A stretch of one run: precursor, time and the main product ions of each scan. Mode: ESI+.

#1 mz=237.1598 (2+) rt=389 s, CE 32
ProductMz, Abund
70.065, 41
112.087, 26
114.103, 55
145.123, 33
166.129, 26
167.117, 27
174.126, 23
188.123, 24
207.070, 39
215.165, 49
223.064, 85
223.162, 36
228.155, 47
237.158, 100

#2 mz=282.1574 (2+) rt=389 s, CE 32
ProductMz, Abund
110.071, 67
122.072, 15
156.077, 86
167.093, 31
178.062, 17
195.087, 60
213.097, 100
223.094, 32
251.130, 13
264.147, 42
264.649, 13
297.185, 59
300.061, 24
315.195, 44

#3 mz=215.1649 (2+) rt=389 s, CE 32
ProductMz, Abund
55.054, 17
72.081, 14
84.081, 14
114.103, 32
123.092, 12
145.123, 24
152.131, 18
159.120, 24
166.129, 35
182.903, 11
182.941, 10
201.169, 27
215.166, 100
412.295, 30

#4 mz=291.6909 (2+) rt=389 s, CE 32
ProductMz, Abund
56.050, 30
74.060, 100
84.044, 30
84.082, 11
218.867, 24
259.684, 12
261.890, 17
273.683, 15
282.684, 21
436.304, 21
463.316, 53
464.318, 15
481.328, 72
482.330, 19

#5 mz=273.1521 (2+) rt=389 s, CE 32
ProductMz, Abund
110.072, 76
122.072, 17
156.077, 100
167.092, 29
178.061, 18
195.087, 49
201.126, 12
202.911, 14
213.098, 100
258.901, 30
264.148, 39
264.650, 13
297.185, 54
315.196, 40

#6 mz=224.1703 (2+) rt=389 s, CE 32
ProductMz, Abund
159.119, 3
168.126, 12
175.133, 5
208.032, 7
215.165, 17
215.666, 4
224.170, 49
226.044, 100
227.042, 12
228.022, 10
430.303, 4

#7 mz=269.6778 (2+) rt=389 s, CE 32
ProductMz, Abund
55.054, 24
81.070, 49
84.081, 51
99.080, 31
110.074, 22
112.111, 50
114.506, 22
129.138, 22
149.648, 77
158.160, 100
261.207, 22
413.319, 23
436.299, 23
463.313, 87

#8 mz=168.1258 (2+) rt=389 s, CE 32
ProductMz, Abund
55.935, 16
71.929, 29
72.937, 31
75.936, 25
89.940, 31
90.948, 75
93.935, 23
102.948, 70
104.964, 39
106.944, 68
107.951, 21
108.959, 100
119.951, 16
120.958, 17

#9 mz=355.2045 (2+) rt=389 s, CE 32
ProductMz, Abund
56.050, 23
74.060, 100
84.044, 57
140.071, 14
185.091, 14
203.102, 39
231.096, 16
346.200, 15
355.203, 37
434.291, 22
479.312, 87
480.313, 19
608.355, 61
609.352, 17

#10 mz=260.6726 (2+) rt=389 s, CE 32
ProductMz, Abund
58.065, 3
60.081, 9
81.070, 4
84.081, 3
85.028, 100
86.032, 3
99.080, 4
112.112, 5
144.102, 3
201.112, 29
251.704, 4
252.711, 14

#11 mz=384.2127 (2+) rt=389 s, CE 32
ProductMz, Abund
70.065, 31
81.071, 19
84.045, 29
84.081, 20
110.071, 60
322.532, 19
375.208, 100
375.715, 42

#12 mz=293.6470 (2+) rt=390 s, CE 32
ProductMz, Abund
70.065, 16
84.081, 20
84.959, 18
100.055, 14
126.810, 16
220.884, 26
235.900, 19
247.111, 23
248.900, 67
261.911, 30
279.919, 52
284.642, 23
293.647, 100
444.196, 16

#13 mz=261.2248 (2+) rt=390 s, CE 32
ProductMz, Abund
58.065, 20
84.081, 26
85.028, 21
86.032, 10
112.112, 28
202.114, 8
202.161, 6
215.178, 11
224.185, 11
252.205, 12
252.712, 100
253.214, 31
393.311, 28
464.377, 9

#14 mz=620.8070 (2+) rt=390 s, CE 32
ProductMz, Abund
86.097, 100
101.071, 33
110.072, 84
126.055, 27
129.102, 31
132.102, 24
138.054, 20
144.066, 20
147.076, 16
186.076, 23
201.124, 33
204.086, 19
274.090, 20
620.809, 35

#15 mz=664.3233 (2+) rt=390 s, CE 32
ProductMz, Abund
110.072, 62
130.066, 4
159.092, 8
195.089, 4
202.082, 7
213.098, 35
626.811, 9
627.307, 5
664.324, 100
988.489, 4
1016.478, 7
1087.551, 9
1115.553, 12
1116.526, 5

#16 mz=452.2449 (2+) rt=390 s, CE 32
ProductMz, Abund
70.065, 26
84.081, 37
110.071, 22
129.102, 56
134.045, 18
195.086, 9
424.260, 11
434.234, 9
442.268, 30
443.241, 71
443.739, 28
452.245, 100
460.281, 20
527.288, 11

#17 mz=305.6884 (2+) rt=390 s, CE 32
ProductMz, Abund
84.045, 100
102.055, 7
218.868, 8
232.668, 6
241.674, 12
255.670, 9
269.668, 8
278.671, 6
381.292, 7
399.299, 30
400.302, 9
417.312, 12
445.309, 13
481.328, 6

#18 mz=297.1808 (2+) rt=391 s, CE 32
ProductMz, Abund
73.047, 3
87.055, 5
226.649, 16
227.151, 4
235.654, 5
258.660, 4
265.021, 7
266.991, 4
281.051, 22
283.031, 19
299.062, 100
300.062, 8
415.296, 5
479.312, 4

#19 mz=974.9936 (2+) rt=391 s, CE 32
ProductMz, Abund
187.145, 3
197.130, 2
295.141, 2
326.172, 7
332.193, 3
755.868, 11
756.361, 7
812.431, 3
966.466, 5
966.980, 3
974.982, 100
1493.670, 2
1510.687, 9
1511.686, 5

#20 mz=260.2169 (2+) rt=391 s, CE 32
ProductMz, Abund
58.066, 13
84.081, 28
85.029, 100
112.112, 21
183.913, 13
201.112, 28
201.659, 31
203.939, 13
213.960, 19
227.939, 13
228.119, 13
237.124, 19
250.631, 21
251.705, 36

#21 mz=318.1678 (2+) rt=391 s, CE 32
ProductMz, Abund
84.045, 20
102.055, 16
110.071, 76
156.076, 64
176.083, 20
221.103, 56
249.099, 100
251.161, 16
267.109, 96
279.176, 12
297.185, 62
298.188, 12
315.196, 48
333.208, 14

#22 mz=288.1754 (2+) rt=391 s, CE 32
ProductMz, Abund
84.045, 100
84.081, 62
88.039, 53
99.044, 35
110.072, 29
134.046, 74
226.648, 58
235.657, 47
247.656, 63
256.664, 30
279.179, 36
399.306, 31
415.295, 96
425.281, 29

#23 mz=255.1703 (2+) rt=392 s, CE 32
ProductMz, Abund
63.401, 17
70.066, 23
82.845, 19
84.861, 15
98.124, 18
146.173, 17
168.126, 35
215.164, 46
224.173, 28
237.158, 100
237.662, 36
246.165, 49
246.665, 19

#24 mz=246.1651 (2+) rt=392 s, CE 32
ProductMz, Abund
70.065, 15
85.028, 26
121.083, 10
168.924, 10
183.912, 100
185.928, 19
187.095, 12
199.945, 38
201.923, 22
203.939, 15
213.958, 34
217.954, 56
231.971, 30
237.161, 27

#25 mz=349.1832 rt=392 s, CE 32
ProductMz, Abund
84.044, 4
84.081, 5
85.028, 4
130.049, 3
279.303, 2
296.146, 2
296.892, 2
349.180, 100

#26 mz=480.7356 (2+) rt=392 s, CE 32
ProductMz, Abund
84.081, 6
187.108, 4
192.140, 5
224.149, 5
237.160, 12
238.163, 12
333.225, 4
350.229, 5
351.236, 13
417.284, 7
434.289, 7
435.294, 100
436.300, 12
462.304, 4

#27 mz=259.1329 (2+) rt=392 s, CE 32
ProductMz, Abund
84.081, 58
127.049, 27
164.899, 23
218.869, 41
219.619, 24
226.651, 21
227.617, 62
228.625, 66
236.621, 84
241.618, 21
244.927, 19
250.128, 94
250.628, 30
259.132, 100

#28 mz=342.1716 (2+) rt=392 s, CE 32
ProductMz, Abund
84.045, 14
84.080, 7
86.097, 44
88.040, 9
110.072, 39
141.103, 9
156.077, 80
156.103, 11
183.114, 7
201.086, 8
201.124, 100
269.161, 10
289.652, 9
455.225, 21

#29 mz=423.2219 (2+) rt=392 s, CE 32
ProductMz, Abund
72.081, 71
110.072, 9
141.104, 11
187.108, 100
201.125, 10
215.103, 28
229.120, 9
236.165, 33
290.211, 20
352.248, 19
403.229, 25
406.297, 21
532.274, 24
631.341, 37

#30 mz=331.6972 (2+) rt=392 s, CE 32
ProductMz, Abund
70.065, 48
84.081, 19
86.096, 25
108.518, 15
110.071, 18
143.606, 14
156.077, 24
156.593, 37
175.120, 49
312.178, 100
313.202, 20
322.696, 18
353.063, 14
454.664, 18

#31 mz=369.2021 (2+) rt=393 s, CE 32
ProductMz, Abund
84.045, 100
86.096, 18
102.056, 17
110.072, 17
112.112, 16
116.071, 75
213.087, 15
227.139, 63
229.154, 17
254.125, 21
255.132, 18
309.156, 62
461.302, 23
479.317, 20

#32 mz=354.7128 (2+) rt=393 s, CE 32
ProductMz, Abund
84.044, 59
84.081, 20
86.096, 43
110.071, 30
132.102, 35
197.130, 57
243.133, 84
256.186, 28
265.193, 33
288.193, 100
288.697, 23
308.160, 23
345.707, 27
354.714, 51

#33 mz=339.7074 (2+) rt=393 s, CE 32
ProductMz, Abund
84.045, 16
84.081, 16
86.096, 10
110.072, 36
120.081, 15
256.185, 33
256.684, 17
265.191, 48
279.189, 19
288.193, 100
288.696, 39
316.703, 11
330.699, 13
339.707, 96

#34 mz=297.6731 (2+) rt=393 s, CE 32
ProductMz, Abund
87.055, 28
226.649, 51
227.152, 15
227.656, 23
235.655, 19
258.656, 22
265.020, 25
281.051, 71
282.052, 19
283.030, 70
284.030, 21
300.062, 100
415.297, 16
479.315, 18

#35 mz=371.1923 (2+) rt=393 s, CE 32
ProductMz, Abund
84.045, 68
86.097, 37
129.066, 84
132.102, 44
167.081, 6
195.077, 21
197.129, 17
212.103, 39
223.071, 10
240.098, 100
243.134, 25
308.160, 7
354.165, 12
371.191, 4

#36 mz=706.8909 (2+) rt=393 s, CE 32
ProductMz, Abund
129.102, 44
130.050, 6
147.077, 11
186.124, 6
216.097, 5
240.134, 8
260.161, 4
565.301, 6
583.308, 10
660.361, 4
682.375, 6
706.893, 100
731.406, 7
830.474, 5

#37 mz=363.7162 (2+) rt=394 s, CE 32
ProductMz, Abund
70.065, 35
86.097, 23
87.055, 36
116.071, 100
132.077, 36
226.081, 15
239.150, 17
243.109, 17
263.104, 19
325.687, 16
346.196, 27
346.693, 27
385.256, 44
484.325, 51

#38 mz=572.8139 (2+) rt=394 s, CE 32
ProductMz, Abund
84.044, 88
86.096, 100
101.071, 26
110.072, 37
126.055, 24
129.102, 32
131.118, 42
138.055, 19
201.124, 34
242.150, 41
274.091, 19
332.194, 20
563.810, 19
903.482, 39

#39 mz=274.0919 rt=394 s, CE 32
ProductMz, Abund
60.045, 18
103.039, 14
121.029, 100
138.056, 12
150.054, 19
151.039, 23
167.034, 68
172.061, 15
179.034, 20
196.061, 27
197.044, 54
214.071, 17
232.080, 20
274.091, 58

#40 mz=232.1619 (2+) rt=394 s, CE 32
ProductMz, Abund
55.055, 33
84.081, 51
85.028, 81
165.115, 32
167.112, 30
173.081, 32
174.120, 57
183.911, 53
188.117, 100
192.156, 27
201.162, 37
214.152, 49
223.157, 89
391.259, 31

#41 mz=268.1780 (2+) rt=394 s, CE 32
ProductMz, Abund
50.545, 3
61.287, 3
110.072, 10
112.113, 6
136.064, 4
222.156, 5
227.164, 5
236.171, 21
236.671, 11
237.644, 4
245.176, 100
245.676, 26
268.176, 44
461.301, 4

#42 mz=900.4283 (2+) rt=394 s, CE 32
ProductMz, Abund
209.140, 10
237.129, 9
253.092, 4
384.167, 4
402.177, 16
590.345, 7
768.374, 6
768.867, 5
842.428, 10
891.413, 6
891.915, 7
900.422, 100
1184.580, 4
1299.607, 7

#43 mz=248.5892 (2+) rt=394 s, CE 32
ProductMz, Abund
70.065, 19
84.960, 57
178.069, 27
186.092, 17
187.073, 78
203.575, 41
205.073, 18
212.577, 25
217.036, 26
225.019, 20
234.954, 20
235.050, 27
239.585, 29
248.589, 100

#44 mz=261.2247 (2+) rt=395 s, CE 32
ProductMz, Abund
58.065, 23
84.081, 28
112.112, 36
202.161, 22
202.666, 11
210.675, 8
224.182, 8
243.150, 7
252.207, 16
252.712, 100
253.213, 21
261.225, 70
393.311, 23
464.380, 8

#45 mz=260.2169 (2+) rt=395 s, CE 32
ProductMz, Abund
58.065, 35
84.081, 34
112.112, 49
132.103, 26
197.130, 29
201.660, 100
202.162, 25
210.174, 37
213.960, 31
242.149, 74
243.133, 41
251.704, 73
252.206, 22
260.221, 69

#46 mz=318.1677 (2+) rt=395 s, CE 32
ProductMz, Abund
56.173, 24
67.541, 21
70.066, 29
81.070, 22
84.081, 31
110.072, 100
156.078, 56
218.870, 25
295.184, 27
315.194, 29
459.331, 23
571.879, 27

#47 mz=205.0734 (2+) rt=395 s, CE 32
ProductMz, Abund
84.045, 81
86.097, 13
127.957, 15
145.967, 27
149.025, 11
159.945, 14
169.100, 15
172.985, 25
177.957, 37
187.001, 15
187.113, 12
190.997, 100
191.972, 36
299.091, 20

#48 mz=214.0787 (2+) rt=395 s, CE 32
ProductMz, Abund
84.044, 81
86.096, 15
168.925, 13
183.912, 100
201.923, 36
203.938, 18
205.073, 83
205.573, 20
214.076, 40
217.954, 17
281.081, 11
298.108, 15
299.095, 18
316.116, 12

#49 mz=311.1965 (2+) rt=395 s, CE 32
ProductMz, Abund
69.070, 10
110.071, 15
256.186, 34
256.684, 12
260.076, 6
265.192, 31
265.692, 11
279.189, 23
279.688, 13
288.194, 76
288.695, 19
302.192, 14
311.198, 100
334.238, 6

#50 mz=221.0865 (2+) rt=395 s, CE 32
ProductMz, Abund
84.044, 83
86.096, 18
102.055, 10
168.565, 11
191.076, 14
200.081, 9
205.073, 100
205.572, 22
214.079, 42
271.096, 10
281.080, 12
298.107, 12
299.092, 22
316.118, 12

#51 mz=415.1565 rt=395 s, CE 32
ProductMz, Abund
110.071, 1
173.030, 3
176.066, 31
186.050, 4
229.055, 2
234.085, 8
256.068, 2
262.078, 1
274.078, 5
284.061, 7
302.077, 1
369.152, 2
397.146, 2
415.156, 100

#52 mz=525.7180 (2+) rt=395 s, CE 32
ProductMz, Abund
84.045, 52
90.055, 24
110.071, 100
187.072, 25
195.081, 35
213.087, 24
241.082, 32
324.143, 23
361.155, 27
361.650, 59
397.167, 46
405.680, 48
847.332, 21
962.374, 32

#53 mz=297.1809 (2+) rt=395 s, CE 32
ProductMz, Abund
81.070, 5
87.055, 5
99.081, 4
226.649, 11
227.151, 4
235.656, 4
258.656, 6
265.020, 8
267.001, 3
281.052, 21
283.031, 17
299.062, 100
300.062, 8
479.309, 4

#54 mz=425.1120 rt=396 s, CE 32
ProductMz, Abund
110.072, 9
155.974, 28
173.001, 6
200.997, 7
221.001, 6
239.012, 35
266.023, 48
284.033, 87
286.048, 11
294.017, 20
312.028, 100
397.114, 5
407.101, 7
425.107, 18

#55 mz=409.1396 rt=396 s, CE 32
ProductMz, Abund
151.018, 24
167.013, 10
169.029, 19
185.024, 6
195.008, 5
213.017, 11
234.055, 14
250.050, 8
252.066, 4
268.059, 6
278.045, 100
296.055, 49
326.102, 12
409.139, 77

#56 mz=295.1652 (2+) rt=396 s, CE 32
ProductMz, Abund
150.078, 100

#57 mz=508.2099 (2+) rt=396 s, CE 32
ProductMz, Abund
86.097, 23
88.039, 10
110.071, 41
120.066, 27
130.066, 17
141.102, 9
156.077, 12
156.103, 12
159.092, 9
201.124, 100
229.118, 11
253.093, 17
482.164, 10
787.301, 12

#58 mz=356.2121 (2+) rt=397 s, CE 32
ProductMz, Abund
56.050, 21
74.060, 100
84.045, 58
140.072, 12
185.093, 13
203.104, 40
231.098, 15
347.208, 16
436.309, 23
481.327, 77
482.333, 18
592.360, 12
610.369, 60
611.370, 15

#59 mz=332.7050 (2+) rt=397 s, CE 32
ProductMz, Abund
110.071, 36
156.594, 19
175.119, 55
249.180, 34
258.183, 25
272.181, 19
281.185, 98
281.688, 22
305.690, 25
312.180, 100
314.694, 92
315.195, 60
323.698, 81
324.198, 29

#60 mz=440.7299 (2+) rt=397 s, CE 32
ProductMz, Abund
84.081, 27
86.096, 43
110.072, 100
112.113, 45
114.055, 13
129.103, 24
147.113, 16
209.131, 19
227.139, 99
255.135, 21
284.174, 17
418.737, 67
419.232, 18
582.340, 35

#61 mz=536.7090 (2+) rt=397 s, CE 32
ProductMz, Abund
84.045, 58
84.081, 23
86.097, 71
101.071, 14
102.055, 39
110.072, 47
129.102, 20
130.049, 19
136.076, 100
137.079, 24
147.076, 16
235.144, 45
236.147, 19
263.140, 18

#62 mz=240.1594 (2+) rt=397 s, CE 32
ProductMz, Abund
81.070, 34
84.044, 100
84.081, 18
99.080, 21
129.066, 88
181.914, 7
195.077, 13
212.104, 7
222.149, 8
223.068, 7
226.047, 10
234.148, 8
242.038, 6
363.225, 17

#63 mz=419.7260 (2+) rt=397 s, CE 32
ProductMz, Abund
70.065, 31
74.060, 45
84.045, 57
84.081, 52
86.096, 57
102.055, 29
110.072, 100
112.113, 26
129.102, 26
203.101, 49
227.138, 24
411.227, 26
608.346, 59
609.349, 39

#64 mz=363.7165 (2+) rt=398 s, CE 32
ProductMz, Abund
70.065, 35
84.081, 44
86.096, 35
87.056, 30
116.071, 100
132.077, 45
234.148, 33
239.153, 18
263.104, 21
319.237, 27
346.198, 30
346.694, 23
385.255, 48
484.326, 56

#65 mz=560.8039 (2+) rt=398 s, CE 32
ProductMz, Abund
84.045, 19
84.081, 21
86.096, 84
129.102, 42
136.076, 35
185.165, 20
197.129, 20
215.139, 100
226.120, 21
243.136, 73
338.209, 21
356.218, 24
666.321, 44
765.388, 20

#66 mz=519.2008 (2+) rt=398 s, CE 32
ProductMz, Abund
72.081, 30
84.045, 37
84.081, 56
86.097, 86
102.055, 38
110.071, 66
112.112, 29
129.103, 34
129.138, 20
159.092, 63
185.165, 31
201.124, 100
732.262, 28
809.292, 26

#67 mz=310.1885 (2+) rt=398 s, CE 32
ProductMz, Abund
69.070, 9
110.071, 24
156.077, 8
255.178, 27
255.678, 12
264.183, 30
264.686, 7
278.182, 27
278.677, 10
287.186, 77
287.688, 19
300.680, 9
301.184, 15
310.190, 100

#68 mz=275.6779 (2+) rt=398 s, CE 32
ProductMz, Abund
55.055, 5
81.070, 6
84.081, 20
160.077, 6
201.622, 10
208.632, 6
222.627, 6
234.665, 12
243.137, 8
257.185, 8
257.667, 90
258.170, 21
266.673, 100
267.173, 25

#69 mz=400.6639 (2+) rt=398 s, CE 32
ProductMz, Abund
59.029, 5
69.070, 8
86.097, 100
110.072, 45
112.300, 4
159.092, 5
188.072, 4
216.968, 4
253.092, 15
340.128, 6
368.120, 8
400.669, 7
483.144, 11
687.230, 15

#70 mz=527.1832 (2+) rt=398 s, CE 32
ProductMz, Abund
84.044, 16
84.081, 45
86.096, 22
110.072, 100
129.102, 26
130.067, 14
159.092, 41
201.123, 14
424.150, 14
496.170, 16
517.740, 27
518.185, 40
518.679, 16
520.619, 16

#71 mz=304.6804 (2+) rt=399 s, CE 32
ProductMz, Abund
60.045, 55
81.070, 28
84.044, 72
84.081, 53
99.080, 25
130.050, 67
218.870, 26
220.885, 22
261.597, 82
290.110, 18
295.674, 100
296.109, 55
296.179, 28
492.172, 40

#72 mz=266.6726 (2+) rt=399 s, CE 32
ProductMz, Abund
81.070, 10
84.081, 14
112.112, 10
152.032, 26
153.035, 19
168.139, 20
201.623, 17
224.934, 11
234.664, 26
237.908, 12
248.661, 16
257.667, 91
258.167, 26
266.672, 100

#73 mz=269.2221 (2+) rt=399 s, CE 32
ProductMz, Abund
58.065, 15
81.070, 22
84.081, 22
99.081, 21
110.071, 19
112.113, 67
123.042, 45
129.139, 97
181.083, 100
199.113, 15
203.224, 59
217.123, 55
259.663, 16
260.716, 26

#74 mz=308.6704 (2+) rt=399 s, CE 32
ProductMz, Abund
70.066, 44
72.937, 30
84.045, 42
84.080, 45
110.071, 80
129.139, 32
190.875, 62
201.325, 34
208.883, 100
218.868, 98
262.895, 93
294.915, 34
526.820, 32
583.954, 31

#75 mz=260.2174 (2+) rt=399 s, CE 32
ProductMz, Abund
60.081, 9
85.028, 100
99.080, 5
144.102, 4
201.112, 28

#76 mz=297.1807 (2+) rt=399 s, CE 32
ProductMz, Abund
73.047, 3
81.070, 4
87.056, 3
99.081, 4
226.650, 5
265.021, 7
267.002, 3
281.051, 22
283.030, 19
299.062, 100
300.062, 8

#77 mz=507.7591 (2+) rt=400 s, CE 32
ProductMz, Abund
84.045, 26
86.097, 35
102.055, 43
110.071, 50
120.065, 24
129.102, 34
147.113, 20
201.124, 100
241.082, 21
259.092, 21
261.155, 21
332.193, 49
431.262, 30
471.169, 24

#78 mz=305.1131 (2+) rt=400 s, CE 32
ProductMz, Abund
60.045, 24
84.045, 15
130.050, 11
218.869, 5
238.592, 4
261.597, 36
262.098, 7
274.114, 4
290.108, 5
296.108, 21
296.613, 6
305.109, 100
448.188, 4
492.174, 16

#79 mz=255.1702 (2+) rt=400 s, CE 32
ProductMz, Abund
81.070, 16
99.081, 9
114.103, 23
168.125, 20
181.115, 9
188.124, 10
215.164, 33
215.665, 9
224.170, 15
228.155, 10
237.159, 100
237.661, 22
246.164, 31
246.667, 9

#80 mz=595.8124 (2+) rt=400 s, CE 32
ProductMz, Abund
84.044, 29
86.096, 57
102.055, 16
110.071, 17
129.102, 22
131.118, 16
136.076, 100
235.145, 55
242.150, 14
263.139, 18
706.033, 15
706.367, 14
937.968, 15
938.467, 14

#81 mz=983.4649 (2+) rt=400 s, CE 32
ProductMz, Abund
157.097, 3
185.092, 3
224.103, 3
235.119, 4
301.140, 3
311.136, 3
319.140, 7
329.145, 3
817.398, 4
871.403, 3
892.920, 3
974.947, 3
983.455, 100
1051.508, 8

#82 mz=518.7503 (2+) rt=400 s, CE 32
ProductMz, Abund
84.045, 7
84.081, 21
102.055, 10
110.072, 12
112.112, 7
129.103, 14
129.139, 5
130.086, 6
147.113, 5
201.124, 4
241.083, 5
391.297, 5
471.170, 5
518.750, 100

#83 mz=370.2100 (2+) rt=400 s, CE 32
ProductMz, Abund
84.044, 100
102.055, 13
195.078, 16
213.089, 14
241.084, 14
334.191, 17
343.198, 14
343.692, 12
417.312, 9
436.311, 10
445.306, 9
463.316, 24
481.325, 18
574.345, 11

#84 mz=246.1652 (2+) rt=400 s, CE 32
ProductMz, Abund
70.065, 15
85.029, 23
114.102, 20
183.912, 100
188.124, 15
199.943, 33
201.923, 27
203.939, 14
213.961, 41
215.164, 24
217.954, 52
231.971, 23
237.160, 56
237.663, 16

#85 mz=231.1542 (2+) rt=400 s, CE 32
ProductMz, Abund
81.070, 38
84.081, 59
86.097, 19
144.110, 35
156.110, 19
165.114, 19
166.105, 25
173.112, 26
188.925, 16
200.155, 77
200.655, 20
217.032, 18
222.149, 100
222.650, 30

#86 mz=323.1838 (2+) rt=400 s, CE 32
ProductMz, Abund
84.080, 23
84.938, 20
110.072, 100
147.070, 22
156.077, 80
190.875, 29
206.868, 26
208.884, 55
218.868, 78
258.866, 23
275.124, 95
296.165, 26
305.174, 71
308.936, 54

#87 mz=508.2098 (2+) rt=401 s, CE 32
ProductMz, Abund
84.044, 32
84.081, 25
86.097, 44
102.055, 59
110.072, 78
120.066, 24
129.102, 47
201.124, 100
241.082, 23
259.094, 27
261.154, 29
332.193, 52
431.263, 33
471.172, 28

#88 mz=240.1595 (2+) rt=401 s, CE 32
ProductMz, Abund
81.070, 27
84.081, 21
99.080, 14
144.110, 12
166.105, 14
173.113, 11
187.111, 10
200.154, 48
209.159, 10
222.149, 100
222.651, 22
226.045, 16
231.155, 27
363.228, 10

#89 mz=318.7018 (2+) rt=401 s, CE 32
ProductMz, Abund
84.081, 32
110.072, 100
119.086, 12
129.103, 17
147.114, 20
156.078, 29
266.162, 24
284.172, 38
291.686, 29
292.184, 12
300.692, 92
301.194, 30
309.696, 61
310.195, 22

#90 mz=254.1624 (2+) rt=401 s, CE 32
ProductMz, Abund
70.066, 7
72.081, 8
81.070, 100
99.081, 71
114.103, 80
234.150, 10
236.153, 15
240.942, 7
288.197, 40
289.204, 6
330.219, 8
347.244, 30
348.244, 6
379.370, 7

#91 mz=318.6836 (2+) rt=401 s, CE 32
ProductMz, Abund
84.081, 34
110.071, 100
129.103, 15
147.117, 18
156.077, 31
218.870, 11
220.885, 11
266.165, 20
284.172, 41
291.688, 23
300.692, 89
301.194, 32
309.696, 66
310.195, 24

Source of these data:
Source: Homo sapiens
MS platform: Thermo Q Exactive HF-X Orbitrap
Sample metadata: material: seminal plasma; birth outcome: Live birth; clinical group: normal semen quality; chromatography: Reversed phase; Acquity UPLC HSS T3 C18 (100 x 2.1mm, 1.8um)
Project: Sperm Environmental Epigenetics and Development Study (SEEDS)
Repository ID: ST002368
